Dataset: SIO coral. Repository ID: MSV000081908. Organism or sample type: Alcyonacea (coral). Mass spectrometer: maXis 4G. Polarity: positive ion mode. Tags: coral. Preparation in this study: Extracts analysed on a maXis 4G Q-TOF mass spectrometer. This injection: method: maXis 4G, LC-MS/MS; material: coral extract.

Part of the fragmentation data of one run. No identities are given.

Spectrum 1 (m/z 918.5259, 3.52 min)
pk 178.1245 52; pk 391.2522 100; pk 392.2615 40; pk 419.2453 26; pk 565.9672 26; pk 663.3882 28; pk 677.9764 69; pk 789.9926 79; pk 918.5261 72

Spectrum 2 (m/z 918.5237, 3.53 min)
pk 178.1219 79; pk 224.1319 25; pk 238.1442 39; pk 301.1578 30; pk 320.1807 42; pk 391.2557 68; pk 420.2651 25; pk 663.3755 98; pk 677.9889 35; pk 789.9770 61
pk 918.5265 100

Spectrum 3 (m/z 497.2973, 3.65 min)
pk 167.0785 7; pk 210.1176 7; pk 221.1208 5; pk 297.1365 6; pk 314.2424 5; pk 343.1952 24; pk 344.2013 4; pk 345.1772 5; pk 361.2110 32; pk 362.2142 10
pk 495.2809 8; pk 497.2982 100

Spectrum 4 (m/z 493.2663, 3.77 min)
pk 105.0714 7; pk 150.0964 5; pk 170.9593 5; pk 173.0540 5; pk 196.0555 16; pk 199.1031 5; pk 214.0537 13; pk 224.9316 7; pk 234.0527 5; pk 251.0485 6
pk 296.1563 37; pk 309.1746 6; pk 338.0674 5; pk 341.1819 17; pk 342.1656 7; pk 343.1982 100; pk 344.2024 20; pk 359.1939 5; pk 360.1760 11; pk 361.2095 22
pk 456.1270 8; pk 493.2705 11

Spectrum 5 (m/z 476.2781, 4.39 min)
pk 136.0743 11; pk 168.0999 23; pk 169.1390 8; pk 185.1274 5; pk 321.2178 48; pk 322.2166 9; pk 327.1621 5; pk 328.1706 5; pk 341.1869 6; pk 343.1973 100
pk 344.2015 10; pk 457.3032 14; pk 476.2746 18

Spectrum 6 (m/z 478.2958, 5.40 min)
pk 136.0782 12; pk 168.1008 25; pk 185.1256 12; pk 321.2136 29; pk 323.2327 22; pk 324.2407 12; pk 342.1884 17; pk 343.1992 100; pk 345.2132 95; pk 346.2131 9
pk 361.1897 14; pk 429.2766 14; pk 459.3232 28; pk 460.3246 14; pk 478.2943 18

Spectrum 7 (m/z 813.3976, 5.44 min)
pk 121.0717 6; pk 415.1951 5; pk 813.3951 100

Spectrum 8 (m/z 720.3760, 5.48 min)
pk 205.0905 1; pk 270.1057 1; pk 273.1049 2; pk 291.1656 2; pk 312.1211 11; pk 313.1208 2; pk 358.1545 1; pk 397.2108 2; pk 400.2028 1; pk 431.1763 2
pk 431.2434 12; pk 432.2440 3; pk 470.2588 2; pk 471.2560 1; pk 500.2646 3; pk 528.2940 1; pk 556.2596 2; pk 620.2490 1; pk 622.3362 2; pk 688.3459 2
pk 717.8721 2; pk 720.3744 100

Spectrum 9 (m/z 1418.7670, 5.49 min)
pk 720.3758 100; pk 721.3785 36; pk 722.3768 13; pk 723.3798 2

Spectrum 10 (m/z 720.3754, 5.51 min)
pk 148.0612 2; pk 175.0256 2; pk 191.0319 2; pk 273.1012 3; pk 291.1737 2; pk 304.1408 2; pk 312.1194 6; pk 313.1255 4; pk 314.1279 2; pk 362.2258 2
pk 368.6747 2; pk 369.7155 2; pk 400.1989 3; pk 412.2308 2; pk 431.2421 9; pk 432.2484 2; pk 433.2540 2; pk 556.2550 3; pk 622.3279 2; pk 624.3346 2
pk 688.3492 2; pk 720.3751 100

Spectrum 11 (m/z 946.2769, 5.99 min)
pk 140.1078 11; pk 224.0727 11; pk 242.0847 11; pk 292.1527 14; pk 352.1746 21; pk 421.1389 42; pk 422.1417 20; pk 452.1266 95; pk 453.1310 14; pk 454.1252 30
pk 481.1601 65; pk 482.1634 17; pk 581.1147 30; pk 582.1212 10; pk 850.2757 34; pk 851.2795 15; pk 852.2790 23; pk 910.2967 57; pk 911.3018 29; pk 912.2988 19
pk 926.2986 15; pk 946.2776 100

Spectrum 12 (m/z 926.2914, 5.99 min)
pk 140.1062 44; pk 158.1170 11; pk 170.0253 12; pk 172.0042 21; pk 178.0312 13; pk 190.0175 28; pk 196.0423 59; pk 200.1263 30; pk 214.0521 64; pk 224.0735 100
pk 225.0748 23; pk 228.1580 11; pk 242.0834 74; pk 243.0848 11; pk 399.1574 34; pk 400.1579 11; pk 922.0095 44; pk 923.0058 17; pk 924.0096 11; pk 924.2001 12
pk 924.2927 51; pk 926.2922 64

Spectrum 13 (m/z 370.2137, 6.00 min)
pk 91.0551 4; pk 98.0436 5; pk 105.0717 6; pk 107.0863 6; pk 109.1028 6; pk 116.0718 5; pk 117.0754 4; pk 119.0849 4; pk 121.1014 6; pk 136.1234 4
pk 147.1056 4; pk 149.1299 3; pk 158.0828 4; pk 163.0996 4; pk 176.1405 4; pk 191.1771 3; pk 219.1765 5; pk 318.7047 4; pk 370.2132 100

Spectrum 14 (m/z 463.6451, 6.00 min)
pk 107.0866 20; pk 123.0807 18; pk 136.0751 16; pk 140.1062 30; pk 158.1168 20; pk 160.0050 15; pk 168.1030 19; pk 172.0049 52; pk 178.0304 15; pk 188.0325 18
pk 190.0196 25; pk 196.0412 73; pk 200.1278 18; pk 214.0521 100; pk 215.0576 13; pk 224.0725 70; pk 242.0824 65; pk 270.1724 28; pk 321.2182 29; pk 325.2443 36
pk 326.2475 18; pk 399.1533 40

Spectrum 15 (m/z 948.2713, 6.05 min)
pk 140.1068 12; pk 292.1529 13; pk 352.1725 22; pk 421.1417 57; pk 422.1433 12; pk 452.1260 100; pk 453.1251 12; pk 453.1311 17; pk 454.1239 26; pk 455.1242 10
pk 481.1599 78; pk 482.1641 30; pk 581.1124 34; pk 583.0986 11; pk 609.1930 13; pk 850.2747 33; pk 851.2775 10; pk 852.2748 20; pk 910.2988 27; pk 911.2956 12
pk 912.3048 16; pk 946.2761 13

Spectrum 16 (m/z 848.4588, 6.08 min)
pk 213.1610 5; pk 359.1357 7; pk 399.1302 8; pk 412.1643 11; pk 430.1868 4; pk 444.1947 11; pk 448.2171 6; pk 466.1806 6; pk 467.1740 6; pk 484.1779 4
pk 485.1930 6; pk 537.2041 5; pk 537.2545 7; pk 571.3030 7; pk 593.1682 5; pk 593.2733 19; pk 594.2795 5; pk 595.2748 7; pk 708.3392 13; pk 709.3403 5
pk 710.3419 6; pk 848.4639 100

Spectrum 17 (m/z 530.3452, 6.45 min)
pk 133.1025 1; pk 161.0967 1; pk 178.1212 2; pk 232.1664 1; pk 292.1863 1; pk 306.2075 2; pk 384.2844 2; pk 385.2864 1; pk 396.2502 1; pk 410.2650 4
pk 411.2687 1; pk 412.2775 1; pk 428.2751 2; pk 430.2815 1; pk 442.2377 1; pk 442.2915 15; pk 443.2967 3; pk 460.3026 2; pk 500.3413 1; pk 519.0162 1
pk 522.0149 1; pk 530.3442 100

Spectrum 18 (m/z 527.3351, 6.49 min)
pk 178.1235 9; pk 306.2033 11; pk 346.1668 6; pk 384.2904 13; pk 410.2648 16; pk 428.2797 13; pk 442.2914 100; pk 443.2971 6; pk 460.3020 24; pk 461.3184 7
pk 500.2724 5; pk 500.3300 6; pk 508.3664 11; pk 509.3743 5; pk 521.6850 5; pk 522.8112 9; pk 527.3389 7

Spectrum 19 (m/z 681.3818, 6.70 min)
pk 251.1214 22; pk 279.1515 7; pk 280.1593 6; pk 425.2122 27; pk 426.2178 17; pk 427.2201 8; pk 507.2907 14; pk 508.3004 9; pk 681.3798 100

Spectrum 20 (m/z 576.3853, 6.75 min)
pk 306.2035 9; pk 334.1852 9; pk 348.2120 10; pk 349.2215 7; pk 400.2865 10; pk 417.3104 5; pk 428.2738 40; pk 429.2754 16; pk 430.2867 7; pk 432.3020 7
pk 460.2990 15; pk 544.3623 24; pk 545.3591 9; pk 576.3854 100

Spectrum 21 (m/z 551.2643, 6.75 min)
pk 161.0967 5; pk 178.1189 5; pk 179.1025 7; pk 421.2351 6; pk 422.2007 7; pk 436.2144 5; pk 436.2612 5; pk 462.2270 6; pk 462.2685 7; pk 463.2085 3
pk 479.2719 3; pk 481.2570 4; pk 504.2028 6; pk 504.3701 14; pk 505.2641 5; pk 522.2310 5; pk 522.3884 8; pk 523.2689 6; pk 523.3852 5; pk 533.2557 11
pk 536.3964 7; pk 551.2631 100

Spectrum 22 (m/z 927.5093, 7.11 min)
pk 402.2943 16; pk 403.2975 1; pk 420.2577 1; pk 438.0621 2; pk 438.1858 3; pk 438.2738 100; pk 438.4814 1; pk 439.2773 21; pk 440.2704 36; pk 441.2715 7
pk 442.2771 2; pk 474.2505 64; pk 475.2512 21; pk 476.2485 58; pk 477.2495 13; pk 478.1877 1; pk 478.2416 7; pk 479.2505 3; pk 923.0171 3

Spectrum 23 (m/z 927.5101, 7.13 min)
pk 402.2953 15; pk 403.3006 4; pk 438.2733 100; pk 438.5239 2; pk 439.1578 2; pk 439.2757 39; pk 440.2075 2; pk 440.2696 36; pk 441.2762 13; pk 471.3048 1
pk 474.2487 64; pk 474.5061 2; pk 475.1800 2; pk 475.2531 24; pk 475.4138 1; pk 476.1535 1; pk 476.2463 52; pk 476.3476 1; pk 477.2498 11; pk 478.2468 8
pk 922.0040 1; pk 923.0013 2

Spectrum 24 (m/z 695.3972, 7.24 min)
pk 189.1225 1; pk 215.0885 1; pk 265.1397 3; pk 279.1560 7; pk 280.1572 2; pk 281.1612 1; pk 395.2425 1; pk 396.2440 1; pk 439.2298 27; pk 440.2319 6
pk 441.2377 2; pk 442.2394 1; pk 521.2468 1; pk 521.3054 4; pk 522.3162 1; pk 651.4083 2; pk 652.4014 1; pk 692.4009 1; pk 692.8894 1; pk 693.3905 1
pk 695.3977 100

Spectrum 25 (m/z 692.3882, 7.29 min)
pk 111.0432 9; pk 115.0768 9; pk 119.0890 9; pk 143.0708 11; pk 175.1053 9; pk 177.1011 12; pk 213.1244 14; pk 221.1492 12; pk 279.1564 27; pk 280.1557 15
pk 439.2301 100; pk 440.2277 33; pk 499.3242 25; pk 500.3342 13; pk 521.3099 15; pk 522.3156 8; pk 592.8970 12; pk 651.4037 16; pk 673.4106 34

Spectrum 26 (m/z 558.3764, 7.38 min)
pk 191.1643 4; pk 374.1827 4; pk 411.2736 5; pk 411.3221 4; pk 427.2631 3; pk 442.2924 13; pk 443.2975 3; pk 558.3752 100

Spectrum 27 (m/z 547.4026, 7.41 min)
pk 165.0587 4; pk 219.2068 4; pk 293.1799 27; pk 294.1787 9; pk 311.1891 72; pk 312.1357 4; pk 312.1947 10; pk 312.2531 4; pk 313.1950 4; pk 313.2230 4
pk 329.1343 6; pk 329.1982 100; pk 330.1547 4; pk 330.2028 20; pk 331.1926 7; pk 420.2389 5; pk 462.2188 5; pk 463.2041 4; pk 472.4804 4; pk 477.2126 4
pk 533.2493 6; pk 547.4029 16

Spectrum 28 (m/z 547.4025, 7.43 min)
pk 291.3191 5; pk 293.1788 32; pk 294.1834 9; pk 295.1835 3; pk 311.0969 3; pk 311.1865 72; pk 311.2497 3; pk 312.1904 20; pk 313.2158 5; pk 314.2043 3
pk 329.1984 100; pk 330.2023 25; pk 331.2039 4; pk 332.2117 4; pk 501.4683 3; pk 506.2317 3; pk 525.8298 3; pk 547.4057 22

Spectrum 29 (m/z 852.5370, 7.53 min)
pk 111.0414 21; pk 143.0663 31; pk 175.0965 17; pk 207.1289 12; pk 439.2294 100; pk 440.2340 27; pk 441.2323 13; pk 485.3132 28; pk 486.3159 18; pk 659.3997 16
pk 681.3735 21; pk 811.4986 12; pk 852.5369 57

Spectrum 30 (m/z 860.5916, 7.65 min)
pk 357.2552 5; pk 404.3119 55; pk 405.3158 10; pk 406.3220 3; pk 440.2896 100; pk 441.2957 24; pk 442.2222 3; pk 442.2861 40; pk 443.2877 7; pk 445.2960 4
pk 688.7865 5; pk 856.4814 8; pk 857.4801 4

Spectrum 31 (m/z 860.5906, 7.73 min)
pk 404.3128 100; pk 405.2674 6; pk 405.3141 12; pk 406.3234 10; pk 407.3265 4; pk 440.2897 67; pk 441.2371 4; pk 441.2929 16; pk 442.2886 12; pk 443.2848 16
pk 856.4930 10; pk 857.4791 14; pk 858.4876 5

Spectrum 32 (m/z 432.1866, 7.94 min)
pk 103.0332 8; pk 124.0203 7; pk 145.1270 8; pk 168.0460 17; pk 169.0542 26; pk 182.0643 25; pk 190.1229 12; pk 191.0843 9; pk 264.1151 7; pk 264.1400 9
pk 283.1651 8; pk 290.1589 8; pk 292.1846 7; pk 340.1982 8; pk 360.1823 8; pk 360.2340 37; pk 361.2426 7; pk 396.2112 100; pk 397.1684 7; pk 397.2164 30
pk 398.2084 31; pk 432.1883 67

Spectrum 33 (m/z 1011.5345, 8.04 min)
pk 398.2260 7; pk 398.2818 53; pk 399.2831 23; pk 400.2790 22; pk 401.2800 19; pk 434.2526 7; pk 436.2452 5; pk 437.2485 6; pk 444.3055 6; pk 480.2229 8
pk 480.2851 100; pk 481.2461 7; pk 481.2886 36; pk 482.2849 33; pk 483.2941 16; pk 516.2597 87; pk 517.2134 9; pk 517.2671 22; pk 518.2601 53; pk 519.2625 17
pk 520.2543 13; pk 731.4869 7

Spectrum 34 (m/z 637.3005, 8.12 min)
pk 448.1802 11; pk 448.2212 7; pk 449.1963 13; pk 461.2245 7; pk 463.2138 7; pk 473.2249 7; pk 476.2231 10; pk 477.2282 8; pk 478.2385 12; pk 505.2546 6
pk 523.2318 7; pk 531.2426 16; pk 533.2546 10; pk 534.2600 6; pk 536.2354 8; pk 550.2585 12; pk 551.2629 94; pk 552.2676 53; pk 553.2719 8; pk 560.2286 9
pk 619.2830 6; pk 637.3002 100

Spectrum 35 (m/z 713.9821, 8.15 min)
pk 117.0896 20; pk 131.0710 21; pk 133.0854 85; pk 157.0879 26; pk 164.1059 22; pk 175.0991 40; pk 177.1124 47; pk 199.0935 23; pk 221.1396 22; pk 265.1607 21
pk 283.1699 32; pk 333.1841 19; pk 377.2211 37; pk 413.2151 20; pk 421.2328 26; pk 509.2852 24; pk 551.3023 23; pk 651.4718 23; pk 701.4614 24; pk 711.5029 29
pk 711.5875 24; pk 713.9826 100

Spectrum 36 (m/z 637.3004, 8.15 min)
pk 102.0692 6; pk 224.0501 7; pk 400.2820 7; pk 448.1837 6; pk 478.2371 9; pk 479.2457 7; pk 491.2440 6; pk 503.2427 9; pk 506.2671 8; pk 518.2316 11
pk 522.2382 6; pk 523.2230 8; pk 531.2452 8; pk 533.2491 8; pk 536.2532 8; pk 550.2635 22; pk 551.2640 100; pk 552.2656 32; pk 553.2668 10; pk 559.2225 6
pk 578.2386 9; pk 637.2996 55

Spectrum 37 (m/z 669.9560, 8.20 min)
pk 133.0845 64; pk 134.0927 18; pk 140.0596 22; pk 155.0975 39; pk 161.1194 15; pk 177.1101 100; pk 178.1125 34; pk 221.1352 39; pk 283.1753 20; pk 313.3110 33
pk 331.1638 16; pk 333.1844 21; pk 339.2872 28; pk 357.3345 20; pk 403.0720 22; pk 421.2379 23; pk 427.2985 25; pk 463.2424 17; pk 658.9618 26; pk 667.4702 29
pk 667.9716 29; pk 669.9547 70

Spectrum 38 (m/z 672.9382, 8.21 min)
pk 117.0948 9; pk 131.0744 10; pk 133.0846 20; pk 161.1296 18; pk 177.1074 15; pk 195.1274 9; pk 243.1496 8; pk 283.1765 9; pk 289.1592 9; pk 333.1885 9
pk 334.1879 9; pk 377.2148 16; pk 413.3002 8; pk 443.3128 8; pk 485.3411 11; pk 560.8495 10; pk 628.5748 10; pk 669.8392 8; pk 669.9512 23; pk 670.4624 64
pk 670.9551 31; pk 672.9334 100

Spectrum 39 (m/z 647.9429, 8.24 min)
pk 133.0863 100; pk 177.1096 78; pk 188.1081 51; pk 221.1387 30; pk 222.1404 24; pk 265.1636 28; pk 267.1845 23; pk 289.1653 30; pk 316.2600 29; pk 377.2106 27
pk 378.2130 41; pk 391.1918 29; pk 421.2389 52; pk 527.2990 27; pk 569.3253 28; pk 639.4119 33; pk 639.9225 28; pk 645.2852 25; pk 645.4591 29; pk 645.9653 43
pk 646.4282 26; pk 647.9418 99

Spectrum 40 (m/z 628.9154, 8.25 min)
pk 131.0667 21; pk 133.0860 66; pk 144.0804 32; pk 164.1033 32; pk 177.1113 65; pk 210.1130 29; pk 225.2607 31; pk 283.1689 30; pk 289.1600 32; pk 331.2126 28
pk 357.3427 30; pk 391.2059 42; pk 397.2262 32; pk 421.2377 25; pk 428.2579 28; pk 465.2662 45; pk 506.2874 30; pk 614.3542 30; pk 625.9347 60; pk 626.4312 78
pk 626.9374 55; pk 628.9089 100

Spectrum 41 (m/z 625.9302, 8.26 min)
pk 115.0738 14; pk 131.0683 13; pk 133.0870 53; pk 177.1108 56; pk 191.9995 17; pk 222.1416 12; pk 239.1511 15; pk 243.1188 11; pk 333.1833 28; pk 348.1749 14
pk 355.2672 14; pk 357.2443 15; pk 419.2187 13; pk 421.2424 11; pk 429.2738 13; pk 441.3649 11; pk 457.3212 12; pk 582.7059 14; pk 617.9092 11; pk 623.4543 28
pk 623.9432 20; pk 625.9335 100

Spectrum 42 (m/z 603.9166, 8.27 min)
pk 133.0846 31; pk 144.0806 28; pk 175.0956 28; pk 177.1132 85; pk 178.1126 27; pk 208.1393 23; pk 221.1348 56; pk 243.1237 23; pk 269.2885 29; pk 313.3109 46
pk 322.2416 26; pk 419.2177 20; pk 421.2210 22; pk 485.3384 23; pk 525.2872 26; pk 570.5072 23; pk 592.9348 19; pk 593.4299 30; pk 595.9020 28; pk 601.4573 21
pk 601.9414 20; pk 603.9147 100

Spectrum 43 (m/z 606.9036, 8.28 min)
pk 133.0715 20; pk 133.0868 22; pk 177.1119 22; pk 188.1038 17; pk 221.1357 10; pk 276.1519 15; pk 288.1570 10; pk 289.1617 18; pk 333.1956 12; pk 342.2106 15
pk 349.2570 15; pk 357.3459 17; pk 377.2314 12; pk 570.3186 18; pk 595.3300 13; pk 595.3969 12; pk 595.9023 11; pk 603.9275 51; pk 604.4276 46; pk 604.9197 30
pk 605.4023 13; pk 606.8955 100

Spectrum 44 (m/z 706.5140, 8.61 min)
pk 179.1107 32; pk 322.3060 31; pk 343.2097 30; pk 702.5624 27; pk 706.5153 100

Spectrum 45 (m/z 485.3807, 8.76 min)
pk 364.3226 18; pk 400.3001 7; pk 401.3077 6; pk 446.3253 15; pk 447.3249 9; pk 482.3042 5; pk 483.3135 8; pk 485.3796 100

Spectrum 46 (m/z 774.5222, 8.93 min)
pk 133.0832 83; pk 144.0741 45; pk 177.1122 45; pk 199.0834 37; pk 210.1164 32; pk 253.2787 43; pk 254.1383 35; pk 283.1703 36; pk 327.2054 28; pk 341.3459 36
pk 358.2534 36; pk 377.2133 45; pk 421.2375 31; pk 422.2399 43; pk 482.2745 33; pk 537.4560 39; pk 587.4212 32; pk 641.3604 34; pk 674.2042 35; pk 770.5438 59
pk 772.0299 100; pk 772.5204 70

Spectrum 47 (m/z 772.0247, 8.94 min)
pk 117.0920 16; pk 133.0854 94; pk 134.0898 12; pk 135.1019 12; pk 144.0773 15; pk 175.0961 17; pk 177.1112 60; pk 178.1142 24; pk 210.1120 13; pk 221.1377 26
pk 239.1544 16; pk 283.1791 15; pk 333.1883 13; pk 377.2157 19; pk 385.3657 11; pk 421.2393 10; pk 513.3750 11; pk 538.6716 11; pk 763.5142 14; pk 769.5488 34
pk 770.0527 26; pk 772.0237 100

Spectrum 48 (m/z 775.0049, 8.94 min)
pk 133.0478 5; pk 133.0853 18; pk 161.1070 6; pk 166.0933 6; pk 177.0859 4; pk 177.1139 10; pk 237.1616 5; pk 254.1384 4; pk 283.1750 6; pk 289.1628 4
pk 341.3413 7; pk 377.2166 5; pk 385.2578 7; pk 465.2666 4; pk 485.3470 8; pk 595.3282 6; pk 601.4611 6; pk 764.0048 5; pk 772.0315 22; pk 772.5278 40
pk 773.0323 11; pk 775.0043 100

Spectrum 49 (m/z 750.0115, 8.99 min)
pk 74.9930 16; pk 133.0853 100; pk 144.0764 37; pk 166.0877 32; pk 177.1100 70; pk 188.1047 14; pk 283.1733 22; pk 297.3084 14; pk 333.1832 13; pk 375.2044 17
pk 375.7330 16; pk 377.2086 21; pk 385.3633 25; pk 421.2363 35; pk 427.3017 17; pk 471.3317 16; pk 499.3557 15; pk 640.3671 15; pk 746.9305 17; pk 747.5303 44
pk 748.0338 51; pk 750.0090 98

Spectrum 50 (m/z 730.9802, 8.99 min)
pk 133.0861 23; pk 144.0794 7; pk 161.1185 6; pk 177.1106 11; pk 188.1019 7; pk 197.1216 4; pk 221.1362 8; pk 283.1718 5; pk 287.1462 5; pk 331.1683 4
pk 377.2162 6; pk 378.2243 5; pk 383.2318 4; pk 385.3663 5; pk 419.2240 7; pk 421.2420 7; pk 465.2925 5; pk 701.3901 4; pk 727.9995 30; pk 728.5032 33
pk 729.0026 15; pk 730.9776 100

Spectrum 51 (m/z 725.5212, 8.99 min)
pk 111.1158 16; pk 113.0627 14; pk 113.1296 12; pk 124.0812 21; pk 133.0865 100; pk 134.0889 24; pk 144.0774 29; pk 166.0917 19; pk 177.1132 82; pk 221.1358 38
pk 283.1731 45; pk 331.1755 14; pk 333.1852 20; pk 375.1908 12; pk 377.2127 20; pk 399.2574 12; pk 469.3464 14; pk 513.3655 13; pk 657.3612 14; pk 719.9761 13
pk 723.4435 19; pk 725.5204 78

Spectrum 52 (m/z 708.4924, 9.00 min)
pk 117.0930 32; pk 118.0959 26; pk 133.0889 44; pk 134.0881 37; pk 177.1107 80; pk 188.1024 21; pk 221.1310 34; pk 239.1408 23; pk 283.1735 45; pk 309.1839 21
pk 341.3387 36; pk 373.2473 25; pk 377.2118 31; pk 385.3659 72; pk 463.2479 23; pk 471.3293 31; pk 569.3028 21; pk 582.3436 27; pk 697.5012 24; pk 705.9873 80
pk 706.4861 100; pk 706.9885 56

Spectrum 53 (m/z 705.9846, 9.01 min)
pk 117.0904 8; pk 131.0668 12; pk 133.0862 34; pk 144.0772 16; pk 166.0919 10; pk 175.0945 11; pk 177.1140 35; pk 221.1380 19; pk 276.1583 10; pk 283.1717 17
pk 289.1649 10; pk 341.3361 16; pk 377.2142 23; pk 385.3640 9; pk 455.3285 8; pk 510.4883 9; pk 529.3737 9; pk 571.3519 9; pk 694.9521 9; pk 703.5066 39
pk 704.0051 44; pk 705.9849 100

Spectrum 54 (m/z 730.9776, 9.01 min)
pk 117.0583 9; pk 133.0869 30; pk 177.1137 17; pk 178.1170 11; pk 221.1351 17; pk 243.1190 13; pk 263.0277 10; pk 283.1707 16; pk 347.1709 10; pk 358.2649 10
pk 377.2148 22; pk 421.2362 13; pk 422.2508 13; pk 523.2703 9; pk 606.3812 10; pk 651.7972 9; pk 657.3916 14; pk 668.4617 10; pk 727.9995 43; pk 728.4985 33
pk 728.9970 43; pk 730.9752 100

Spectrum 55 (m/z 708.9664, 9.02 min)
pk 133.0852 21; pk 144.0735 4; pk 166.0921 5; pk 177.1115 12; pk 178.1125 5; pk 221.1423 8; pk 265.1681 5; pk 333.1856 5; pk 341.3428 4; pk 377.2136 5
pk 419.2238 5; pk 421.2468 5; pk 471.3279 4; pk 615.4528 4; pk 697.4749 5; pk 697.9785 5; pk 702.3982 4; pk 705.0155 4; pk 705.9875 38; pk 706.4891 27
pk 706.9903 21; pk 708.9645 100

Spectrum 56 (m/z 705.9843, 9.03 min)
pk 115.0771 9; pk 117.0905 9; pk 124.0787 16; pk 133.0851 56; pk 134.0912 13; pk 144.0737 16; pk 166.0877 17; pk 175.0959 9; pk 177.1107 42; pk 188.0999 11
pk 221.1366 14; pk 253.2963 10; pk 283.1772 8; pk 333.1782 13; pk 377.2128 16; pk 385.3708 12; pk 441.3217 10; pk 510.4996 14; pk 697.4767 14; pk 703.5059 27
pk 704.0048 20; pk 705.9828 100

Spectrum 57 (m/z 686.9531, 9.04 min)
pk 117.0908 3; pk 133.0870 11; pk 144.0779 8; pk 164.0699 3; pk 177.1113 15; pk 188.0816 4; pk 221.1376 4; pk 244.1645 3; pk 289.1603 4; pk 314.2406 4
pk 341.3411 4; pk 377.2169 5; pk 378.2231 7; pk 419.2285 5; pk 421.2343 4; pk 479.2437 4; pk 530.3737 4; pk 657.3713 4; pk 683.9721 43; pk 684.4720 29
pk 684.9726 9; pk 686.9510 100

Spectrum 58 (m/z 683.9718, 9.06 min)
pk 117.0882 7; pk 133.0848 62; pk 134.0904 6; pk 144.0762 14; pk 166.0886 14; pk 177.1119 32; pk 188.1008 6; pk 221.1371 10; pk 283.1756 14; pk 333.1913 8
pk 341.3381 6; pk 377.2124 17; pk 421.2385 9; pk 529.3685 8; pk 672.9799 7; pk 673.4810 10; pk 673.9900 7; pk 675.4565 16; pk 675.9573 12; pk 681.4953 34
pk 681.9928 30; pk 683.9702 100

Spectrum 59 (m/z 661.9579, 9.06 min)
pk 79.9243 14; pk 133.0867 88; pk 175.0962 33; pk 177.1110 59; pk 190.1137 14; pk 221.1342 27; pk 230.1329 14; pk 247.1456 14; pk 370.7349 14; pk 377.2123 18
pk 385.3649 21; pk 421.2386 16; pk 499.3604 16; pk 527.3013 17; pk 529.3199 18; pk 538.3382 20; pk 651.4666 27; pk 653.4503 23; pk 659.3893 15; pk 659.4763 31
pk 659.9661 35; pk 661.9571 100

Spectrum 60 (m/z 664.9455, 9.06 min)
pk 133.0860 10; pk 144.0784 6; pk 161.1185 4; pk 166.0871 4; pk 177.1128 14; pk 199.0909 5; pk 221.1382 8; pk 239.1559 4; pk 253.2894 5; pk 283.1740 5
pk 333.1871 7; pk 341.3425 4; pk 499.3497 4; pk 569.3176 7; pk 578.2820 4; pk 644.4456 4; pk 653.4432 6; pk 653.9536 7; pk 661.9575 43; pk 662.4589 23
pk 662.9601 17; pk 664.9372 100
